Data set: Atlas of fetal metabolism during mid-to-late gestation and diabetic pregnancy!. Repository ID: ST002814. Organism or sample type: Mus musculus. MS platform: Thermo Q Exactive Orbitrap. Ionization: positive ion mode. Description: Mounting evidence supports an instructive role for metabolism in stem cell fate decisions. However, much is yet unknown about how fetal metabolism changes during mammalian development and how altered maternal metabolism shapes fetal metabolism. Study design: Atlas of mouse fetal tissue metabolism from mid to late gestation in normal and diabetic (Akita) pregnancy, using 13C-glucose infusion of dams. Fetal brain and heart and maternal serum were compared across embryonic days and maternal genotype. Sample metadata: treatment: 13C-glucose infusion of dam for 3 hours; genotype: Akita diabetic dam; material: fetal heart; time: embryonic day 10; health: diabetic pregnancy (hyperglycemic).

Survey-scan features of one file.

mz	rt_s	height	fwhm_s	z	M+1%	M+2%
104.083	378	3.9e4	29	-	-	-
153.139	378	3.8e4	26	-	-	-
162.099	381	3.1e5	23	-	-	-
162.104	381	2.5e5	29	-	-	-
162.124	381	1.7e5	26	-	-	-
160.156	381	1.0e5	20	-	-	-
549.224	381	8.5e4	29	-	-	-
160.188	381	8.2e4	16	-	-	-
201.124	381	7.7e4	26	-	-	-
213.064	381	5.8e4	16	-	-	-
203.103	381	5.6e4	23	-	-	-
276.049	381	5.6e4	29	-	-	-
161.131	381	5.4e4	23	-	-	-
265.125	381	5.0e4	16	-	-	-
160.106	381	4.4e4	19	-	-	-
144.102	381	4.0e4	32	-	-	-
122.119	385	2.9e5	23	-	-	-
197.090	385	2.1e5	23	-	-	-
359.167	385	1.5e5	23	-	-	-
188.036	385	1.2e5	19	-	-	-
160.080	385	8.8e4	23	-	-	-
471.163	385	6.3e4	23	-	-	-
126.128	385	5.8e4	26	-	-	-
287.128	385	5.3e4	16	-	-	-
235.081	385	5.3e4	58	-	-	-
102.092	385	4.6e4	29	-	-	-
185.078	385	3.7e4	19	-	-	-
97.992	385	3.5e4	92	-	-	-
274.188	385	3.2e4	19	-	-	-
202.072	388	5.4e4	16	-	-	-
154.050	388	5.0e4	23	-	-	-
162.076	388	4.1e4	23	-	-	-
226.055	388	3.5e4	32	-	-	-
146.166	388	3.3e4	23	-	-	-
224.186	388	2.9e4	54	-	-	-
386.100	388	2.1e4	13	-	-	-
101.072	388	2.1e4	23	-	-	-
238.093	391	2.4e5	35	-	-	-
247.130	391	9.9e4	23	-	-	-
385.130	391	6.9e4	19	-	-	-
